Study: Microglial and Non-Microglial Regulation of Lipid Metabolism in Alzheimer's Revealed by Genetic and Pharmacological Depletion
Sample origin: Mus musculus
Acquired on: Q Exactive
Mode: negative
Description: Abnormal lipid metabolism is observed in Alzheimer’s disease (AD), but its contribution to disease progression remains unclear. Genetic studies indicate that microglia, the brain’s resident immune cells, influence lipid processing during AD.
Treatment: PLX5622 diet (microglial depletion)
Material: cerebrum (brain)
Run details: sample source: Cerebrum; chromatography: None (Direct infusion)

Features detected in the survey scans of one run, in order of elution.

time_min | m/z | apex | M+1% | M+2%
0.52 | 700.498 | 7.0e3 | - | -
0.52 | 664.425 | 6.5e3 | - | -
0.52 | 778.899 | 6.1e3 | - | -
0.52 | 665.271 | 5.9e3 | - | -
0.52 | 659.440 | 5.3e3 | - | -
0.52 | 922.919 | 4.7e3 | - | -
0.52 | 957.787 | 4.4e3 | - | -
0.52 | 666.441 | 4.3e3 | - | -
0.53 | 816.529 | 6.4e3 | - | -
0.53 | 862.552 | 5.6e3 | - | -
0.53 | 752.397 | 5.5e3 | - | -
0.53 | 647.463 | 5.1e3 | - | -
0.53 | 908.638 | 3.4e3 | - | -
0.54 | 812.538 | 9.9e3 | - | -
0.54 | 666.343 | 5.9e3 | - | -
0.54 | 775.530 | 4.6e3 | - | -
0.58 | 818.434 | 7.2e3 | - | -
0.58 | 697.354 | 4.3e3 | - | -
0.58 | 601.360 | 6.1e3 | - | -
0.58 | 740.425 | 3.4e3 | - | -
0.59 | 867.520 | 5.2e3 | - | -
0.59 | 898.505 | 4.3e3 | - | -
0.59 | 564.337 | 3.6e3 | - | -
0.60 | 846.526 | 1.1e4 | - | -
0.60 | 696.335 | 9.6e3 | - | -
0.60 | 836.575 | 9.5e3 | - | -
0.60 | 603.320 | 8.1e3 | - | -
0.60 | 802.521 | 7.6e3 | - | -
0.60 | 739.507 | 6.5e3 | - | -
0.60 | 786.391 | 6.4e3 | - | -
0.60 | 844.604 | 6.3e3 | - | -
0.60 | 660.551 | 6.1e3 | - | -
0.60 | 874.605 | 6.0e3 | - | -
0.60 | 801.545 | 5.2e3 | - | -
0.61 | 635.448 | 1.2e4 | - | -
0.61 | 608.951 | 5.5e3 | - | -
0.61 | 603.388 | 5.2e3 | - | -
0.66 | 785.438 | 5.1e3 | - | -
0.67 | 973.781 | 6.6e4 | 66 | 37
0.67 | 686.474 | 6.5e4 | - | -
0.67 | 760.511 | 6.5e4 | 44 | -
0.67 | 878.601 | 5.7e4 | 44 | -
0.67 | 904.616 | 5.5e4 | 58 | -
0.67 | 832.547 | 5.5e4 | 51 | 25
0.67 | 726.369 | 5.3e4 | - | -
0.67 | 701.510 | 5.3e4 | 43 | -
0.67 | 906.632 | 4.8e4 | 54 | -
0.67 | 975.919 | 4.7e4 | - | -
0.67 | 794.545 | 4.3e4 | - | -
0.67 | 804.516 | 4.1e4 | 46 | -
0.67 | 833.515 | 3.9e4 | - | -
0.67 | 808.547 | 3.9e4 | - | -
0.67 | 863.563 | 3.8e4 | - | -
0.67 | 592.404 | 3.8e4 | - | -
0.67 | 820.511 | 3.7e4 | - | -
0.67 | 816.574 | 3.1e4 | 57 | -
0.67 | 859.521 | 3.0e4 | - | -
0.67 | 862.606 | 3.0e4 | 58 | -
0.67 | 784.547 | 2.7e4 | 52 | -
0.67 | 941.917 | 2.6e4 | - | -
0.67 | 674.482 | 2.6e4 | - | -
0.67 | 886.604 | 2.4e4 | - | -
0.67 | 681.441 | 2.4e4 | - | -
0.67 | 806.544 | 2.3e4 | 42 | -
0.67 | 710.430 | 2.2e4 | 42 | -
0.67 | 900.924 | 2.2e4 | - | -
0.67 | 768.529 | 2.2e4 | 52 | -
0.67 | 695.476 | 2.1e4 | - | -
0.67 | 901.542 | 2.1e4 | 54 | -
0.67 | 746.511 | 2.0e4 | - | -
0.67 | 860.590 | 1.9e4 | 48 | -
0.67 | 808.512 | 1.9e4 | - | -
0.67 | 806.495 | 1.7e4 | 69 | -
0.67 | 775.546 | 1.6e4 | - | -
0.67 | 804.537 | 1.6e4 | - | -
0.67 | 659.548 | 1.6e4 | - | -
0.67 | 892.616 | 1.6e4 | 45 | -
0.67 | 710.372 | 1.5e4 | - | -
0.67 | 822.525 | 1.5e4 | - | -
0.67 | 737.491 | 1.5e4 | 96 | -
0.67 | 851.525 | 1.5e4 | - | -
0.67 | 750.498 | 1.4e4 | - | -
0.67 | 767.540 | 1.4e4 | - | -
0.67 | 814.559 | 1.4e4 | 65 | -
0.67 | 565.437 | 1.3e4 | - | -
0.67 | 861.547 | 1.3e4 | - | -
0.67 | 917.537 | 1.2e4 | - | -
0.67 | 622.358 | 1.2e4 | - | -
0.67 | 761.492 | 1.2e4 | 100 | -
0.67 | 967.922 | 1.2e4 | - | -
0.67 | 876.584 | 1.2e4 | - | -
0.67 | 722.451 | 1.1e4 | - | -
0.67 | 796.541 | 1.1e4 | - | -
0.67 | 852.573 | 1.1e4 | - | -
0.67 | 957.786 | 1.1e4 | - | -
0.67 | 727.507 | 1.1e4 | - | -
0.67 | 801.433 | 1.0e4 | - | -
0.67 | 608.318 | 1.0e4 | - | -
0.67 | 726.499 | 1.0e4 | - | -
0.67 | 760.484 | 9.9e3 | - | -
0.67 | 787.566 | 9.5e3 | - | -
0.67 | 813.284 | 9.4e3 | - | -
0.67 | 826.549 | 9.4e3 | - | -
0.67 | 691.526 | 9.2e3 | - | -
0.67 | 993.925 | 9.2e3 | - | -
0.67 | 623.351 | 8.9e3 | - | -
0.67 | 913.578 | 8.7e3 | - | -
0.67 | 759.535 | 8.7e3 | - | -
0.67 | 840.529 | 8.6e3 | - | -
0.67 | 623.526 | 8.4e3 | - | -
0.67 | 782.495 | 8.2e3 | - | -
0.67 | 844.640 | 8.1e3 | - | -
0.67 | 681.471 | 8.1e3 | - | -
0.67 | 723.476 | 8.1e3 | - | -
0.67 | 983.080 | 6.8e3 | - | -
0.67 | 796.445 | 6.6e3 | - | -
0.67 | 574.313 | 6.3e3 | - | -
0.67 | 651.404 | 6.2e3 | - | -
0.68 | 892.927 | 7.0e4 | - | -
0.68 | 908.922 | 4.7e4 | - | -
0.68 | 579.276 | 4.0e4 | - | -
0.68 | 717.939 | 3.9e4 | - | -
0.68 | 817.933 | 2.7e4 | - | -
0.68 | 748.483 | 1.9e4 | - | -
0.68 | 726.438 | 1.8e4 | - | -
0.68 | 941.802 | 1.8e4 | 75 | -
0.68 | 773.531 | 1.7e4 | 64 | 37
0.68 | 802.558 | 1.6e4 | - | -
0.68 | 581.273 | 1.4e4 | - | -
0.68 | 638.294 | 1.3e4 | - | -
0.68 | 603.249 | 1.2e4 | - | -
0.68 | 827.329 | 1.2e4 | - | -
0.68 | 992.416 | 1.2e4 | - | -
0.68 | 821.544 | 1.1e4 | - | -
0.68 | 629.373 | 1.1e4 | - | -
0.68 | 557.334 | 9.7e3 | - | -
0.68 | 747.978 | 9.7e3 | - | -
0.68 | 831.535 | 9.1e3 | - | -
0.68 | 772.484 | 9.0e3 | 90 | -
0.68 | 742.384 | 8.9e3 | - | -
0.68 | 989.087 | 8.9e3 | - | -
0.68 | 796.510 | 8.1e3 | - | -
0.68 | 694.429 | 7.8e3 | - | -
0.68 | 569.130 | 7.7e3 | - | -
0.68 | 784.985 | 6.3e3 | - | -
0.69 | 735.978 | 1.3e4 | - | -
0.69 | 739.169 | 1.1e4 | - | -
0.69 | 854.932 | 1.1e4 | - | -
0.69 | 944.822 | 1.0e4 | - | -
0.69 | 936.936 | 1.0e4 | - | -
0.69 | 685.444 | 9.9e3 | - | -
0.69 | 974.827 | 9.8e3 | - | -
0.69 | 583.229 | 9.1e3 | - | -
0.69 | 939.091 | 8.6e3 | - | -
0.69 | 773.993 | 7.8e3 | - | -
0.69 | 967.085 | 7.7e3 | - | -
0.69 | 866.518 | 7.6e3 | - | -
0.69 | 617.355 | 7.1e3 | - | -
0.69 | 984.418 | 6.3e3 | - | -
0.69 | 685.515 | 6.2e3 | - | -
0.70 | 909.547 | 3.0e4 | - | -
0.70 | 663.422 | 1.9e4 | - | -
0.70 | 573.328 | 1.2e4 | - | -
0.70 | 841.499 | 9.7e3 | - | -
0.70 | 876.620 | 7.9e3 | - | -
0.70 | 666.343 | 7.9e3 | - | -
0.70 | 724.430 | 7.7e3 | - | -
0.70 | 593.407 | 6.8e3 | - | -
0.71 | 821.514 | 1.8e4 | - | -
0.71 | 576.447 | 1.4e4 | - | -
0.71 | 718.464 | 6.4e3 | - | -
0.71 | 933.532 | 6.3e3 | - | -
0.72 | 850.521 | 2.5e4 | - | -
0.72 | 887.608 | 1.3e4 | - | -
0.72 | 854.495 | 9.4e3 | - | -
0.72 | 806.527 | 8.6e3 | - | -
0.72 | 807.533 | 7.9e3 | - | -
0.72 | 759.434 | 7.9e3 | - | -
0.72 | 893.535 | 7.5e3 | - | -
0.77 | 615.092 | 9.7e2 | - | -
0.77 | 615.104 | 8.0e2 | - | -
0.78 | 615.083 | 8.5e2 | - | -
0.79 | 615.076 | 8.0e2 | - | -
0.79 | 615.068 | 7.5e2 | - | -
0.79 | 615.058 | 8.5e2 | - | -
0.79 | 615.125 | 7.2e2 | - | -
0.80 | 615.048 | 8.1e2 | - | -
0.80 | 615.114 | 7.3e2 | - | -
0.84 | 615.039 | 8.4e2 | - | -
0.85 | 615.022 | 8.1e2 | - | -
0.85 | 615.031 | 7.6e2 | - | -
0.88 | 615.002 | 8.9e2 | - | -
0.90 | 614.993 | 8.7e2 | - | -
0.90 | 615.012 | 8.2e2 | - | -
0.92 | 614.985 | 8.5e2 | - | -
0.92 | 614.977 | 8.4e2 | - | -
0.95 | 740.940 | 7.2e4 | - | -
0.95 | 650.941 | 7.2e4 | - | -
0.95 | 824.937 | 7.2e4 | - | -
0.95 | 577.454 | 7.1e4 | - | -
0.95 | 984.825 | 6.7e4 | - | -
0.95 | 959.421 | 6.6e4 | - | -
0.95 | 553.209 | 6.4e4 | - | -
0.95 | 600.945 | 6.1e4 | - | -
0.95 | 558.254 | 5.8e4 | - | -
0.95 | 850.928 | 5.5e4 | - | -
0.95 | 574.956 | 5.4e4 | - | -
0.95 | 843.433 | 5.3e4 | - | -
0.95 | 576.447 | 4.9e4 | - | -
0.95 | 571.163 | 4.8e4 | - | -
0.95 | 569.251 | 4.8e4 | - | -
0.95 | 601.951 | 4.7e4 | - | -
0.95 | 658.938 | 4.5e4 | - | -
0.95 | 833.928 | 4.2e4 | - | -
0.95 | 677.295 | 4.2e4 | - | -
0.95 | 936.936 | 3.8e4 | - | -
0.95 | 618.447 | 3.6e4 | - | -
0.95 | 970.938 | 3.5e4 | - | -
0.95 | 770.951 | 3.4e4 | - | -
0.95 | 821.855 | 3.4e4 | - | -
0.95 | 988.842 | 3.0e4 | - | -
0.95 | 635.448 | 3.0e4 | - | -
0.95 | 615.256 | 2.7e4 | - | -
0.95 | 668.444 | 2.5e4 | - | -
0.95 | 954.840 | 2.1e4 | - | -
0.96 | 717.939 | 7.4e4 | - | -
0.96 | 941.918 | 7.3e4 | - | -
0.96 | 710.445 | 6.5e4 | - | -
0.96 | 695.412 | 6.3e4 | - | -
0.96 | 700.938 | 6.2e4 | - | -
0.96 | 876.428 | 6.1e4 | - | -
0.96 | 991.914 | 5.6e4 | - | -
0.96 | 926.425 | 5.2e4 | - | -
0.96 | 565.330 | 5.2e4 | - | -
0.96 | 800.932 | 5.1e4 | - | -
0.96 | 836.942 | 4.1e4 | - | -
0.96 | 739.438 | 4.1e4 | - | -
0.96 | 551.954 | 4.1e4 | - | -
0.96 | 840.933 | 4.0e4 | - | -
0.96 | 573.362 | 3.8e4 | - | -
0.96 | 564.337 | 3.5e4 | - | -
0.96 | 559.471 | 3.3e4 | - | -
0.96 | 631.383 | 3.0e4 | - | -
0.96 | 867.929 | 3.0e4 | - | -
0.96 | 960.933 | 2.9e4 | - | -
0.96 | 783.931 | 2.8e4 | - | -
0.96 | 557.456 | 2.6e4 | - | -
0.96 | 579.278 | 1.9e4 | - | -
0.96 | 593.285 | 1.8e4 | - | -
0.97 | 774.542 | 6.7e4 | - | -
0.97 | 794.545 | 6.4e4 | 41 | -
0.97 | 972.833 | 6.2e4 | - | -
0.97 | 767.936 | 6.0e4 | - | -
0.97 | 709.369 | 5.8e4 | 41 | -
0.97 | 611.094 | 5.6e4 | - | -
0.97 | 750.935 | 4.9e4 | - | -
0.97 | 762.506 | 4.8e4 | 50 | -
0.97 | 786.391 | 3.9e4 | - | -
0.97 | 585.452 | 3.5e4 | - | -
0.97 | 630.376 | 3.1e4 | - | -
0.97 | 772.526 | 3.0e4 | - | -
0.97 | 728.376 | 3.0e4 | - | -
0.97 | 614.463 | 2.5e4 | - | -
0.97 | 631.404 | 2.5e4 | - | -
0.98 | 684.943 | 6.3e4 | - | -
0.98 | 679.358 | 3.4e4 | - | -
0.98 | 703.403 | 2.4e4 | - | -
0.98 | 646.361 | 1.6e4 | - | -
1.02 | 608.951 | 5.7e4 | 63 | -
1.02 | 974.914 | 5.3e4 | - | -
1.02 | 601.950 | 4.6e4 | - | -
1.02 | 553.279 | 2.8e4 | - | -
1.02 | 678.463 | 2.5e4 | - | -
1.02 | 593.950 | 2.4e4 | - | -
1.02 | 749.528 | 1.6e4 | - | -
1.02 | 722.450 | 1.5e4 | - | -
1.02 | 565.330 | 1.4e4 | - | -
1.02 | 623.465 | 1.4e4 | - | -
1.03 | 861.891 | 1.7e4 | - | -
1.03 | 759.535 | 1.6e4 | - | -
1.04 | 834.931 | 1.3e4 | - | -
1.04 | 565.437 | 1.2e4 | - | -
1.04 | 706.937 | 1.1e4 | - | -
1.05 | 811.895 | 1.8e4 | - | -
1.05 | 796.445 | 1.7e4 | - | -
1.06 | 741.941 | 5.6e4 | - | -
1.06 | 924.923 | 2.8e4 | - | -
1.06 | 674.946 | 2.2e4 | - | -
1.07 | 771.392 | 7.3e4 | - | -
1.07 | 817.932 | 7.2e4 | - | -
1.07 | 850.928 | 6.6e4 | - | -
1.07 | 959.420 | 6.6e4 | - | -
1.07 | 558.953 | 6.3e4 | - | -
1.07 | 710.444 | 6.3e4 | - | -
1.07 | 794.544 | 6.2e4 | - | -
1.07 | 976.421 | 5.5e4 | - | -
1.07 | 762.506 | 5.3e4 | - | -
1.07 | 859.426 | 5.3e4 | - | -
1.07 | 883.924 | 5.1e4 | - | -
1.07 | 891.921 | 5.0e4 | - | -
1.07 | 695.462 | 4.9e4 | - | -
1.07 | 732.479 | 4.2e4 | - | -
1.07 | 796.510 | 3.9e4 | - | -
1.07 | 764.521 | 3.6e4 | - | -
1.07 | 983.916 | 3.5e4 | - | -
1.07 | 728.903 | 3.5e4 | - | -
1.07 | 782.432 | 3.3e4 | - | -
1.07 | 892.530 | 3.2e4 | - | -
1.07 | 557.334 | 3.1e4 | - | -
1.07 | 880.505 | 3.1e4 | - | -
1.07 | 959.923 | 3.1e4 | - | -
1.07 | 739.379 | 3.0e4 | - | -
1.07 | 966.915 | 2.9e4 | - | -
1.07 | 593.407 | 2.8e4 | - | -
1.07 | 957.922 | 2.8e4 | - | -
1.07 | 623.296 | 2.6e4 | - | -
1.07 | 874.928 | 2.6e4 | - | -
1.07 | 783.498 | 2.6e4 | - | -
1.07 | 758.386 | 2.6e4 | - | -
1.07 | 711.435 | 2.5e4 | - | -
1.07 | 751.436 | 2.5e4 | - | -
1.07 | 874.605 | 2.3e4 | - | -
1.07 | 876.931 | 2.3e4 | - | -
1.07 | 645.910 | 2.3e4 | - | -
1.07 | 586.495 | 2.1e4 | - | -
1.07 | 660.950 | 2.1e4 | - | -
1.07 | 651.442 | 2.1e4 | - | -
1.07 | 608.283 | 2.1e4 | - | -
1.07 | 704.302 | 2.1e4 | - | -
1.07 | 851.429 | 2.0e4 | - | -
1.07 | 761.898 | 2.0e4 | - | -
1.07 | 718.440 | 1.9e4 | - | -
1.07 | 853.576 | 1.9e4 | - | -
1.07 | 781.518 | 1.8e4 | - | -
1.07 | 842.430 | 1.8e4 | - | -
1.07 | 727.545 | 1.7e4 | - | -
1.07 | 583.229 | 1.7e4 | - | -
1.09 | 722.508 | 2.2e4 | - | -
1.11 | 967.922 | 2.6e4 | - | -
1.11 | 801.545 | 1.9e4 | - | -
1.11 | 601.446 | 1.7e4 | - | -
1.13 | 710.432 | 6.0e4 | - | -
1.13 | 828.458 | 5.1e4 | - | -
1.13 | 834.566 | 4.8e4 | 55 | -
1.13 | 780.948 | 4.3e4 | - | -
1.13 | 950.921 | 4.1e4 | - | -
1.13 | 678.463 | 4.0e4 | - | -
1.13 | 710.467 | 3.9e4 | 100 | -
1.13 | 721.335 | 3.5e4 | - | -
1.13 | 689.393 | 3.1e4 | - | -
1.13 | 826.547 | 3.1e4 | - | -
1.13 | 819.516 | 3.1e4 | - | -
1.13 | 647.463 | 3.0e4 | - | -
1.13 | 983.810 | 3.0e4 | - | -
1.13 | 835.487 | 2.9e4 | - | -
1.13 | 751.544 | 2.6e4 | - | -
1.13 | 710.372 | 2.6e4 | - | -
1.13 | 787.394 | 2.6e4 | - | -
1.13 | 860.542 | 2.5e4 | - | -
1.13 | 719.467 | 2.4e4 | - | -
1.13 | 893.618 | 2.3e4 | - | -
1.13 | 842.503 | 2.3e4 | - | -
1.13 | 850.521 | 2.3e4 | - | -
1.13 | 711.365 | 2.2e4 | - | -
1.13 | 742.536 | 2.2e4 | - | -
1.13 | 807.533 | 2.1e4 | - | -
1.13 | 868.948 | 2.1e4 | - | -
1.13 | 775.529 | 2.1e4 | - | -
1.13 | 683.499 | 2.0e4 | - | -
1.13 | 571.288 | 2.0e4 | - | -
1.13 | 729.541 | 2.0e4 | - | -
1.13 | 720.516 | 1.9e4 | - | -
1.13 | 551.954 | 4.3e4 | - | -
1.13 | 713.993 | 4.3e4 | - | -
1.13 | 740.008 | 3.3e4 | - | -
1.13 | 677.447 | 3.1e4 | - | -
1.13 | 688.480 | 2.7e4 | - | -
1.13 | 604.324 | 2.0e4 | - | -
1.13 | 728.557 | 1.9e4 | - | -
1.13 | 563.955 | 1.7e4 | - | -
1.14 | 728.376 | 3.6e4 | - | -
1.14 | 722.467 | 3.2e4 | - | -
1.14 | 643.381 | 2.7e4 | - | -
1.14 | 770.950 | 2.5e4 | - | -
1.14 | 768.437 | 2.2e4 | - | -
1.14 | 721.962 | 1.9e4 | - | -
1.15 | 623.466 | 2.2e4 | - | -
1.15 | 618.329 | 1.1e4 | - | -
1.19 | 812.539 | 5.2e4 | - | -
1.19 | 758.969 | 1.6e4 | - | -
1.20 | 580.270 | 2.0e4 | - | -
1.20 | 967.085 | 1.3e4 | - | -
1.20 | 723.476 | 7.3e4 | - | -
1.20 | 887.476 | 6.9e4 | 57 | -
1.20 | 688.390 | 6.4e4 | - | -
1.20 | 728.009 | 5.8e4 | - | -
1.20 | 699.494 | 5.8e4 | - | -
1.20 | 759.977 | 5.7e4 | - | -
1.20 | 860.590 | 5.6e4 | - | -
1.20 | 830.532 | 5.4e4 | - | -
